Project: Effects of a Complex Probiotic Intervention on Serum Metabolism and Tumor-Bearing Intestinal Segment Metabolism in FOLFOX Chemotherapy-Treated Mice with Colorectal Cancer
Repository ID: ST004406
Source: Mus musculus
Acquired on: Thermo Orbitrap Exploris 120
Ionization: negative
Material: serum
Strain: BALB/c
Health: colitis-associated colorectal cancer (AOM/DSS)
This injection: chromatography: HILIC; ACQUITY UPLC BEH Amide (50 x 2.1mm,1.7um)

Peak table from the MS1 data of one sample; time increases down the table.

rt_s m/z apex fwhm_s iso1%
131 158.939 2.9e4 6 -
132 283.190 8.6e5 5 22
132 134.894 5.8e5 13 -
132 215.053 5.7e5 3 -
132 185.042 4.6e5 3 -
132 245.083 2.0e5 3 -
132 231.027 2.0e5 3 -
132 261.028 1.8e5 3 -
132 136.891 1.8e5 11 -
132 600.350 1.8e5 4 -
132 607.346 1.7e5 2 -
132 243.898 1.4e5 14 -
132 88.040 1.1e5 11 -
132 635.282 8.4e4 9 -
132 204.067 7.5e4 2 -
132 241.118 6.4e4 4 -
132 135.894 6.4e4 10 -
132 167.836 4.7e4 9 -
132 243.967 4.4e4 8 -
132 251.201 3.0e4 8 -
132 161.913 2.9e4 9 -
132 86.024 2.4e4 5 -
132 187.860 2.2e4 12 -
132 151.948 2.2e4 5 -
132 570.339 1.6e6 4 33
132 141.016 1.4e6 3 5
132 189.040 8.6e5 3 -
132 287.057 2.5e5 3 -
132 573.314 1.8e5 3 29
132 546.295 1.5e5 3 -
132 117.055 9.9e4 7 -
132 596.354 9.8e4 4 -
132 133.050 4.4e4 6 -
132 110.024 4.1e4 12 -
133 496.303 6.4e5 3 25
133 255.159 5.4e5 4 15
133 246.991 3.1e5 3 -
133 257.175 2.7e5 4 15
133 415.196 1.4e5 3 -
133 521.237 1.2e5 3 -
133 231.067 8.0e4 7 -
133 237.185 3.8e4 6 -
133 186.863 2.9e4 8 -
133 132.900 2.8e4 10 -
133 120.020 2.6e4 10 -
134 556.324 2.6e5 3 -
134 302.054 1.5e5 3 -
134 277.110 1.2e5 3 -
134 173.025 9.2e4 14 -
134 171.056 5.0e4 14 -
134 157.011 4.5e4 4 -
134 105.989 2.7e4 12 -
134 211.133 2.0e4 23 -
134 127.001 1.7e5 7 -
134 211.946 1.1e5 14 -
134 165.076 9.4e4 3 -
134 144.012 9.1e4 3 -
134 100.022 8.0e4 4 -
134 187.009 4.9e4 5 -
134 248.132 3.8e4 4 -
134 232.997 3.7e4 4 -
134 171.831 3.5e4 10 -
134 327.252 2.5e4 5 -
135 215.072 8.6e5 2 -
135 263.113 2.7e5 3 -
135 540.329 1.3e5 6 28
135 203.061 8.8e4 3 -
135 564.329 7.2e4 4 -
135 263.094 5.8e4 3 -
135 142.975 5.4e4 6 -
135 171.946 4.3e4 7 -
135 231.943 2.2e4 8 -
135 218.876 2.0e4 7 -
136 202.987 2.2e5 5 -
136 284.124 1.2e5 3 -
136 188.971 8.5e4 4 -
136 299.076 6.5e4 2 -
136 802.558 5.7e4 4 -
136 189.112 5.3e4 3 -
136 288.082 5.2e4 3 -
136 830.589 3.6e4 4 -
136 285.170 3.0e4 3 -
137 306.057 1.2e6 3 9
137 242.077 5.0e5 4 12
137 328.039 4.6e5 4 10
137 269.066 1.7e5 2 -
137 253.144 1.1e5 7 16
137 344.012 1.0e5 4 -
137 153.030 8.8e4 4 -
137 301.020 8.4e4 4 -
137 158.118 8.4e4 3 -
137 183.040 7.3e4 3 -
137 165.837 6.9e4 14 -
137 350.064 5.4e4 3 -
137 170.833 5.3e4 13 -
137 487.130 4.6e4 2 -
137 207.050 2.9e4 10 -
137 265.043 2.9e4 4 -
137 316.994 2.8e4 3 -
137 278.054 2.5e4 3 -
137 619.287 2.5e4 5 -
137 747.563 2.5e4 4 -
137 557.222 2.5e4 7 -
137 569.363 2.1e4 4 -
137 119.976 2.1e4 13 -
137 209.948 6.6e5 14 13
137 249.185 7.8e4 4 -
137 163.840 7.0e4 15 -
137 216.879 4.1e4 15 -
137 172.830 3.4e4 7 -
137 217.061 2.9e4 14 -
137 302.098 2.8e4 3 -
137 213.882 2.7e4 20 -
137 144.866 2.1e4 14 -
138 190.858 1.1e5 13 -
138 192.855 7.4e4 12 -
138 570.376 4.7e4 3 -
138 393.263 2.4e4 4 -
139 346.140 3.7e4 4 -
140 307.154 1.2e5 5 16
140 271.191 8.6e4 9 19
140 263.164 6.0e4 5 -
140 357.213 4.4e4 3 -
140 159.029 2.4e4 6 -
140 365.179 2.0e4 3 -
140 216.980 1.9e5 5 9
140 843.657 7.3e4 3 -
140 137.024 4.9e4 9 -
140 309.170 3.6e4 7 -
140 220.064 2.1e4 3 -
140 159.064 2.0e4 8 -
141 230.996 1.1e6 3 7
141 309.100 1.0e5 3 -
141 283.256 7.7e4 8 -
141 252.978 4.9e4 4 -
141 353.929 4.6e4 3 -
141 268.952 4.5e4 3 -
141 357.134 4.3e4 4 -
141 410.199 3.0e4 4 -
141 315.973 3.0e4 3 -
141 241.144 2.5e4 7 -
141 175.035 2.1e4 6 -
141 199.010 2.0e4 7 -
142 277.073 1.1e5 7 -
142 267.159 8.0e4 6 -
142 617.271 6.7e4 4 -
142 345.137 4.2e4 4 -
143 269.175 3.8e5 5 17
143 686.329 1.1e5 3 38
143 223.169 5.7e4 6 -
143 186.076 2.6e4 10 -
144 662.329 1.6e5 3 30
144 642.360 7.6e4 3 42
144 276.931 3.3e4 7 -
144 276.076 2.6e4 13 -
144 325.201 2.4e4 9 -
144 141.016 1.5e6 6 -
144 257.175 3.0e5 6 18
144 256.058 1.8e5 7 -
144 258.055 5.9e4 7 -
144 364.212 5.2e4 3 -
144 640.344 4.6e4 3 -
144 295.154 4.3e4 5 -
144 246.087 3.2e4 6 -
145 283.077 6.1e5 6 8
145 638.329 1.1e5 3 36
145 220.082 2.5e4 10 -
145 226.801 2.0e4 13 -
145 316.953 2.0e4 4 -
146 188.082 1.2e6 4 11
146 242.051 2.4e5 8 -
146 251.078 1.5e5 5 -
146 386.200 9.0e4 3 -
146 614.329 7.1e4 3 -
146 172.064 3.4e4 4 -
146 224.803 2.3e4 11 -
147 285.093 1.1e5 4 -
147 645.302 6.8e4 3 -
147 525.033 6.4e4 3 -
147 319.139 5.3e4 4 -
147 309.170 3.8e4 3 -
147 273.090 3.4e4 4 -
147 222.098 2.5e4 4 -
147 215.032 4.0e5 7 9
147 643.287 3.4e5 3 38
147 206.049 1.8e5 4 -
147 163.840 8.7e4 3 -
147 165.837 7.9e4 4 -
147 258.074 7.3e4 2 -
147 236.078 5.2e4 5 -
147 144.102 2.8e4 4 -
147 175.097 2.7e4 4 -
147 299.073 2.0e4 4 -
148 253.092 5.3e5 4 9
148 130.050 3.0e5 4 -
148 193.071 2.9e5 4 -
148 704.264 2.3e5 3 -
148 384.184 1.3e5 3 -
148 229.048 8.5e4 3 -
148 255.159 8.2e4 8 -
148 336.071 5.3e4 3 -
148 228.062 3.8e4 3 -
148 229.007 3.6e4 6 -
148 270.108 2.7e4 3 -
148 279.212 2.1e4 21 -
148 345.135 2.1e4 3 -
149 537.232 1.4e5 3 -
149 217.877 4.5e4 20 -
149 188.092 4.4e4 4 -
149 202.108 4.2e4 3 -
149 244.896 3.6e4 9 -
149 117.055 3.1e4 17 -
149 459.092 2.9e4 3 -
149 429.081 1.0e5 3 -
149 261.006 4.0e4 5 -
150 595.287 1.7e6 3 30
152 359.150 7.0e4 4 -
152 283.967 4.5e4 5 -
152 299.185 3.9e4 4 -
152 544.266 3.2e4 11 -
152 134.047 2.4e4 28 -
152 135.045 2.0e4 24 -
152 98.024 1.3e6 11 5
152 701.289 6.8e5 3 -
152 704.264 5.7e5 3 -
152 109.040 5.2e5 15 -
152 341.082 5.1e5 11 14
152 717.263 4.1e5 3 -
152 358.168 4.0e5 4 19
152 327.216 3.8e5 4 18
152 101.024 3.2e5 6 -
152 139.026 3.0e5 3 -
152 73.029 2.8e5 3 -
152 165.005 2.8e5 4 -
152 720.238 2.7e5 3 -
152 106.041 2.4e5 12 -
152 96.020 2.2e5 3 -
152 140.010 2.1e5 4 -
152 184.012 2.1e5 3 -
152 194.905 2.0e5 4 -
152 314.063 1.7e5 5 -
152 212.023 1.5e5 3 -
152 134.865 1.4e5 28 -
152 204.029 1.4e5 5 -
152 145.014 1.3e5 6 -
152 197.092 1.3e5 10 -
152 229.065 1.2e5 3 -
152 95.025 1.2e5 4 -
152 367.038 1.2e5 3 -
152 125.900 1.2e5 46 -
152 245.092 1.1e5 3 -
152 283.067 1.1e5 3 -
152 97.004 9.6e4 3 -
152 253.144 9.6e4 4 -
152 200.042 9.2e4 5 -
152 703.295 9.1e4 2 -
152 248.092 9.0e4 11 -
152 136.863 7.6e4 11 -
152 389.020 6.7e4 4 -
152 300.951 6.6e4 4 -
152 160.040 6.3e4 6 -
152 316.061 5.9e4 4 -
152 122.975 5.9e4 4 -
152 157.036 5.7e4 5 -
152 356.170 5.6e4 6 -
152 255.249 5.5e4 41 -
152 138.987 5.3e4 10 -
152 126.904 5.2e4 4 -
152 169.833 5.0e4 3 -
152 158.938 4.9e4 5 -
152 195.905 4.5e4 3 -
152 274.103 4.5e4 3 -
152 205.028 4.4e4 5 -
152 401.180 4.3e4 5 -
152 404.993 4.2e4 3 -
152 260.087 4.2e4 3 -
152 82.954 4.1e4 4 -
152 260.077 3.9e4 8 -
152 279.252 3.7e4 33 -
152 168.836 3.7e4 7 -
152 254.114 3.6e4 4 -
152 489.971 3.6e4 4 -
152 245.042 3.6e4 3 -
152 263.037 3.5e4 6 -
152 135.970 3.5e4 4 -
152 239.128 3.3e4 15 -
152 125.035 3.2e4 4 -
152 197.117 3.2e4 34 -
152 300.066 3.2e4 13 -
152 149.944 3.1e4 14 -
152 296.230 3.0e4 12 -
152 277.103 2.8e4 6 -
152 156.004 2.7e4 17 -
152 166.983 2.7e4 7 -
152 236.952 2.6e4 4 -
152 240.046 2.5e4 20 -
152 313.077 2.3e4 9 -
152 265.074 2.3e4 33 -
152 136.026 2.2e4 19 -
152 352.970 2.2e4 4 -
152 231.077 2.2e4 5 -
152 143.021 2.2e4 20 -
153 75.008 2.2e5 9 -
153 267.992 1.8e5 5 -
153 617.271 1.2e5 4 -
153 297.170 4.6e4 3 -
153 264.021 4.0e4 5 -
153 437.289 3.7e4 26 -
153 236.991 2.9e4 16 -
153 368.944 2.9e4 4 -
153 188.035 2.7e4 13 -
153 145.098 2.5e4 11 -
153 241.180 2.1e4 11 -
153 84.990 2.0e4 8 -
154 173.026 1.9e5 4 -
154 215.082 1.7e5 4 -
154 158.020 5.2e4 5 -
154 159.010 4.8e4 4 -
154 172.957 3.5e4 36 -
154 220.031 3.2e4 6 -
155 243.159 6.3e4 7 -
155 235.952 2.5e4 10 -
155 352.212 2.4e4 27 -
155 571.287 6.2e5 3 27
155 148.970 5.2e4 31 -
155 87.045 4.2e4 8 -
156 119.034 2.1e5 2 -
156 322.059 1.6e5 4 -
156 299.081 1.1e5 3 -
156 254.014 8.8e4 22 -
156 404.062 6.2e4 3 -
156 262.047 5.9e4 5 -
156 330.030 5.3e4 8 -
156 325.034 4.4e4 5 -
156 316.087 4.3e4 3 -
156 159.056 4.0e4 13 -
156 309.057 3.4e4 3 -
156 204.063 3.0e4 3 -
156 258.045 2.4e4 6 -
157 160.061 6.1e5 3 7
157 249.048 2.9e5 4 -
157 356.152 2.1e5 3 -
157 246.074 1.9e5 5 14
157 425.122 5.7e4 11 -
157 331.155 5.7e4 5 -
157 351.131 4.2e4 3 -
157 216.087 3.9e4 6 -
157 110.044 2.3e4 7 -
157 283.077 8.7e5 4 9
157 228.083 5.5e5 3 -
157 256.058 1.6e5 4 19
157 288.059 1.6e5 3 -
157 330.166 1.3e5 3 -
157 175.097 1.1e5 3 -
157 385.161 7.1e4 3 -
157 241.037 6.8e4 3 -
157 327.191 6.1e4 3 -
157 261.040 4.2e4 3 -
157 102.031 4.0e4 12 -
157 244.082 3.9e4 8 -
157 323.040 3.9e4 3 -
157 156.066 3.4e4 3 -
157 241.144 2.5e4 11 -
157 235.120 2.2e4 27 -
158 103.035 1.7e6 8 -
158 152.995 1.3e6 3 3
158 119.034 6.7e5 3 6
158 212.089 3.0e5 3 -
158 288.075 3.0e5 4 15
158 310.150 2.8e5 4 13
158 102.038 2.6e5 19 -
158 307.083 2.5e5 5 -
158 366.202 2.1e5 3 -
158 369.176 1.8e5 3 -
158 214.108 1.7e5 6 -
158 293.207 1.4e5 3 -
158 319.090 1.3e5 3 -
158 383.145 1.2e5 3 -
158 333.058 1.1e5 3 -
158 228.063 1.0e5 3 -
158 191.019 1.0e5 7 -
158 215.108 9.6e4 4 -
158 291.094 9.4e4 5 -
158 131.084 8.5e4 3 -
158 301.058 7.8e4 3 -
158 225.064 7.1e4 3 -
158 158.081 7.1e4 3 -
158 234.998 6.3e4 3 -
158 359.148 5.9e4 4 -
158 299.097 5.5e4 3 -
158 304.033 5.1e4 3 -
158 215.064 4.5e4 4 -
158 337.093 4.4e4 4 -
158 379.066 4.3e4 4 -
158 361.070 4.3e4 4 -
158 132.099 3.8e4 4 -
158 382.115 3.7e4 4 -
158 291.050 3.6e4 8 -
158 306.251 3.5e4 11 -
158 269.087 3.2e4 5 -
